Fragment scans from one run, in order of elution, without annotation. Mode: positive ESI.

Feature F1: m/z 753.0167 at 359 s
m/z,INTENSITY %
187.1069,100
499.2896,18
299.2584,13
136.0773,13
646.3540,12
129.1018,12
200.1411,11
102.0543,11
717.3920,11
229.1076,10
228.1352,10
607.2732,10
187.1423,9
399.1898,9
201.1161,9
343.1609,9
159.0800,9
729.9518,9
327.2014,9
508.3147,8
290.1476,8
294.1459,8
751.5041,8
209.0965,8
661.0490,8
223.1841,8
335.2206,8
640.4206,7

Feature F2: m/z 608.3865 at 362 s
m/z,INTENSITY %
357.2785,100
449.2607,50
273.1442,38
286.1520,37
335.1257,23
171.1242,20
431.2426,19
287.1554,16
358.2805,16
467.2679,15
450.2644,15
432.2531,10
199.1176,8
357.2329,8
135.1189,8
336.1267,8
359.2882,7
87.0789,7
339.2649,7
195.1436,7
182.0952,6
215.1740,6
221.1550,6
321.2626,6
149.1323,5
175.1502,5
395.2307,5
201.1627,5

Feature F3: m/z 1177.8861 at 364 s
m/z,INTENSITY %
357.2784,100
358.2819,26
375.2891,18
785.5904,12
339.2679,6
786.5933,6
376.2921,4
359.2849,3

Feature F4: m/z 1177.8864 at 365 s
m/z,INTENSITY %
357.2786,100
358.2817,25
375.2891,17
785.5904,11
339.2683,6
786.5941,5
376.2932,4

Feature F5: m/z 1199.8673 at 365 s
m/z,INTENSITY %
415.2815,100
416.2843,25
807.5721,12
433.2926,7
808.5755,6
417.2878,3

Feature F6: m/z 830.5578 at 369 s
m/z,INTENSITY %
299.2578,100
440.2759,41
422.2665,18
300.2623,12
441.2841,9
379.2220,7
268.2612,6
216.0621,5
423.2733,4

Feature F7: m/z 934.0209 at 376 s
m/z,INTENSITY %
187.1073,100
129.1029,11
209.0917,11
499.2849,8
298.1401,6
188.1105,5
242.1859,5
720.3500,4
612.3708,4
849.4164,3

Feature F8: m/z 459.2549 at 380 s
m/z,INTENSITY %
419.2157,100
299.2595,86
435.1805,45
453.1917,26
308.9468,26
228.9795,24
364.9712,23
190.9620,17
195.0052,15
417.1740,12
401.2027,11
436.1798,9
457.3260,8
210.9665,8
246.9973,8
270.9294,8
165.0923,7
382.9836,7
339.2503,6
346.9637,6
379.1592,6
290.9324,6
326.9582,5
299.2109,5
397.1646,5
136.9341,5
137.0982,5
454.1916,4

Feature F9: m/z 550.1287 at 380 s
m/z,INTENSITY %
435.1791,100
228.9825,70
417.1742,58
453.1928,46
190.9635,33
540.0079,21
300.1869,20
491.3282,19
215.9972,17
197.9821,16
436.1843,16
547.3301,16
121.1038,15
192.9527,15
477.9937,13
379.1641,13
210.9650,13
172.9509,13
145.0998,13
494.0143,12
539.9647,12
209.1129,11
136.9311,11
289.9939,11
476.0014,11
393.9789,11
154.9414,11
246.9874,11

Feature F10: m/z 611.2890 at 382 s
m/z,INTENSITY %
611.2868,100
301.1532,7
484.2632,5
287.0548,5
552.2865,4
99.0777,4
166.0676,4
185.0940,4
336.3228,4
283.1066,4
439.2388,4
257.1630,4
127.0974,4
377.1833,4
334.2785,4
237.1495,4
558.0165,3
179.1003,3
609.3318,3
471.1486,3
181.0985,3
201.0550,3
523.2317,3
111.0759,3
329.1848,3
124.9373,3
399.1085,3
308.1031,3

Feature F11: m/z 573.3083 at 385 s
m/z,INTENSITY %
313.2724,100
314.2769,27
155.0121,14
173.0181,4
239.2340,4
98.9808,3

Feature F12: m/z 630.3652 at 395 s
m/z,INTENSITY %
162.0760,100
155.0106,79
229.0463,33
98.9848,22
144.0653,15
173.0211,11
547.3029,10
207.1347,8
130.0826,8
622.0404,7
107.0952,7
163.0821,7
211.0280,7
279.0380,7
469.2984,6
156.0119,6
445.2654,6
204.9798,6
272.1624,6
593.3291,6
111.0780,6
592.2877,6
147.0406,6
280.1934,5
479.3095,5
110.0717,5
164.1407,5
255.1191,5

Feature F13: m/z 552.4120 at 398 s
m/z,INTENSITY %
516.3840,100
165.0908,44
517.3945,34
442.3660,24
534.3946,23
348.3218,18
167.0691,15
518.3936,13
457.3169,13
175.0743,12
411.3494,12
211.0422,12
461.1992,11
166.0935,8
137.1306,8
203.1092,8
179.0677,7
130.0816,7
549.3710,7
385.3398,7
197.0557,7
177.0896,6
535.4014,6
443.3764,6
151.0752,6
358.2914,6
226.9451,6
425.3334,6

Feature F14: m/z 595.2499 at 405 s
m/z,INTENSITY %
595.2432,100
300.9896,52
282.9780,42
264.9691,30
331.2158,19
313.2048,13
201.0070,13
369.2309,11
375.0267,9
182.9947,8
357.0198,7
246.9650,6
535.2238,6
577.2307,6
240.9708,6
301.9922,5
228.9631,5
314.2046,5
258.9796,4
559.2181,4
242.9855,4
295.1920,4
191.0234,4
354.2287,4
283.9845,4
265.9783,4
161.0145,4
219.0174,4

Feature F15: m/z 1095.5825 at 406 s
m/z,INTENSITY %
539.2859,100
239.2361,33
540.2884,32
537.2997,25
313.2731,14
538.3034,8
541.2859,8
191.0002,7
209.0097,6
240.2393,5
314.2755,4
155.0687,3

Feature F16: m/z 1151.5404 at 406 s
m/z,INTENSITY %
595.2434,100
596.2443,31
613.2568,13
597.2498,9
155.0676,4
925.5126,4
614.2383,3
173.0832,3

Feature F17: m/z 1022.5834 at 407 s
m/z,INTENSITY %
325.2702,100
466.2891,30
448.2793,16
326.2765,14
467.2896,12
353.2637,12
216.0653,12
595.2449,11
191.1044,9
539.2841,9
155.0682,7
239.2361,6
469.2330,5
141.0534,5
301.1524,5
152.0620,4
313.2808,4
405.2368,4
527.5712,4
349.1432,4
470.2434,4
173.0488,4
230.1516,4
325.1245,4
583.2447,4
155.0108,4
188.0674,4
189.1669,4

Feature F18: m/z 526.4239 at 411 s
m/z,INTENSITY %
385.3392,100
322.3048,90
130.0857,66
526.4170,52
323.3087,22
367.3312,21
114.0899,18
131.0905,13
386.3405,12
508.3996,11
256.2567,10
524.3983,10
411.3546,9
203.1373,8
368.3395,8
129.1035,8
387.3470,7
321.3261,7
368.3114,6
348.3356,6
393.3548,6
509.4167,6
151.0746,6
257.2585,6
84.0798,6
412.3618,6
449.2054,6
179.0312,5

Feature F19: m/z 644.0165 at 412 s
m/z,INTENSITY %
203.0502,100
465.3690,40
644.0081,20
466.3740,18
204.0546,13
622.0143,9
602.0035,7
158.9947,6
623.0327,6
155.0696,6
228.9636,6
360.1960,5
409.1542,5
177.0053,4
119.0826,4
300.9864,4
216.0873,4
195.1211,4
458.1750,4
539.2529,4
135.1161,4
181.0782,4
279.2303,4
492.1813,4
173.0327,4
248.0859,4
296.0949,4
641.3468,4

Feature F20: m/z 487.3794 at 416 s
m/z,INTENSITY %
313.2706,100
275.1514,67
239.1257,28
257.1447,22
485.3128,21
314.2719,20
276.1608,18
485.3505,15
149.0932,12
397.3240,11
425.2932,11
293.1593,11
283.1307,10
100.9906,10
138.1290,10
315.1921,10
77.9997,10
173.0219,10
185.1310,9
315.2660,9
337.2618,9
303.1255,9
149.1273,9
151.1493,9
163.0692,9
308.9367,9
354.1919,9
360.1634,9

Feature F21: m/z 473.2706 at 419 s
m/z,INTENSITY %
433.2278,100
313.2708,74
449.1946,54
308.9420,33
255.2089,31
364.9676,28
228.9755,25
467.2011,22
412.3185,22
195.0011,20
190.9611,14
413.3222,13
172.9504,12
365.2797,12
270.9258,11
431.1792,11
210.9676,11
246.9862,10
290.9278,10
165.0895,10
415.2196,10
353.2620,9
120.9678,9
450.2036,9
326.9512,8
394.3064,8
161.1301,8
192.9574,8

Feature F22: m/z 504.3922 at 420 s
m/z,INTENSITY %
501.3495,100
502.3545,60
104.1056,53
337.2717,7
203.0647,6
105.1116,6
132.0990,6
471.3449,5
133.0995,5
338.2748,5
313.2646,5
109.0941,4
229.1624,4
339.2699,4
320.2806,3
161.1341,3
202.1093,3
184.0044,3

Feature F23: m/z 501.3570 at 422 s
m/z,INTENSITY %
501.3495,100
499.3443,23
337.2691,21
203.0662,10
184.0702,7
104.1057,6
498.3220,5
317.1699,4
335.1956,3
185.0761,3
333.2400,3
338.2676,3
334.2380,3
465.2554,3
186.0760,3
335.2365,3
147.1146,3
313.2655,3
218.9943,2
202.0528,2
193.1616,2
164.9590,2
182.9718,2
481.3094,2
109.0997,2
164.0094,2
499.2262,2
257.0047,2

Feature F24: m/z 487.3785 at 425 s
m/z,INTENSITY %
487.3728,100
313.2712,49
314.2748,15
155.0088,10
98.9827,5
173.0192,4
239.2346,3
315.2763,3
257.2461,2
313.2251,2
95.0851,2
485.3513,2
419.1791,2
110.1032,1

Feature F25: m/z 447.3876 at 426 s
m/z,INTENSITY %
149.0948,100
189.1260,90
203.1411,16
175.1115,16
190.1295,13
150.0992,10
109.1003,4
176.1104,4
411.3582,4
135.1148,4
97.1019,4
419.1758,4
121.0978,4
166.0885,3

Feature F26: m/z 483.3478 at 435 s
m/z,INTENSITY %
483.3409,100
165.0885,19
313.2688,17
166.0915,12
340.2878,8
155.0069,7
215.0587,6
227.0338,6
272.0907,6
143.9698,6
481.2841,5
314.2768,5
195.9970,5
177.0822,5
449.2975,5
258.1252,5
147.0648,5
151.0767,5
419.0900,5
167.0953,5
376.0704,5
95.0823,4
98.9799,4
187.1416,4
268.1379,4
215.1771,4
175.1146,4
243.1783,4

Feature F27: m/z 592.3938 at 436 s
m/z,INTENSITY %
217.1286,100
199.1164,21
182.0899,9
218.1327,9
157.0981,9
261.0932,7
320.1378,5
158.0839,5
200.0987,5
286.1500,4
303.1071,4
175.1183,4
112.0863,3
321.1332,3

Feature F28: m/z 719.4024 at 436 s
m/z,INTENSITY %
491.2578,100
469.1999,41
492.2608,30
193.1234,10
251.1211,10
307.2264,10
470.2038,8
308.2319,7
147.1178,7
557.3389,6
493.2571,6
157.0948,6
285.0971,6
127.0412,5
155.0697,5
339.2433,5
285.1647,5
252.1232,5
517.3294,5
228.0526,5
470.2661,5
480.1927,4
109.1009,4
185.0393,4
250.1510,4
315.2023,4
357.1402,4
384.2147,4

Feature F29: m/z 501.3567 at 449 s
m/z,INTENSITY %
501.3519,100
499.3739,30
469.3617,5
104.1055,5
483.3358,4
443.2479,3
347.2516,3
123.1125,3
275.0820,3
109.0977,3
186.9603,3
224.0807,3
470.3784,3
445.2719,3
243.1985,2
340.0490,2
147.1113,2
301.2103,2
110.1054,2
176.1557,2
432.2570,2
396.9666,2
335.2509,2
382.1219,2
258.1237,2
159.1159,2
283.0302,2
317.1916,2

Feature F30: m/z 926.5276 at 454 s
m/z,INTENSITY %
484.2203,100
371.1380,59
597.3055,53
485.2206,44
372.1407,32
456.2237,27
668.3440,25
598.3036,24
739.3807,20
155.0712,19
203.1357,18
825.4785,18
359.2275,18
341.2138,18
183.1511,17
669.3398,17
274.0837,17
491.2793,17
513.2911,16
501.3581,15
171.1096,15
430.2642,15
143.1223,14
570.3250,13
242.1489,13
343.1400,13
486.2367,13
810.4114,12

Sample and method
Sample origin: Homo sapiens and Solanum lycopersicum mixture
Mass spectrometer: maXis
Study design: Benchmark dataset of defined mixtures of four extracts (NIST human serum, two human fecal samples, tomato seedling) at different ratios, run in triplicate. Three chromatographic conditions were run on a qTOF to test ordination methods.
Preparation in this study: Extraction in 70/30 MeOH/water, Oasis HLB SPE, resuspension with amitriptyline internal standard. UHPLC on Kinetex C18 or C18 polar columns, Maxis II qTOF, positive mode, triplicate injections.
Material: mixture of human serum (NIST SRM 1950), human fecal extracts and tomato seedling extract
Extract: 70/30 methanol/water, SPE Oasis HLB
Serum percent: 0
Study: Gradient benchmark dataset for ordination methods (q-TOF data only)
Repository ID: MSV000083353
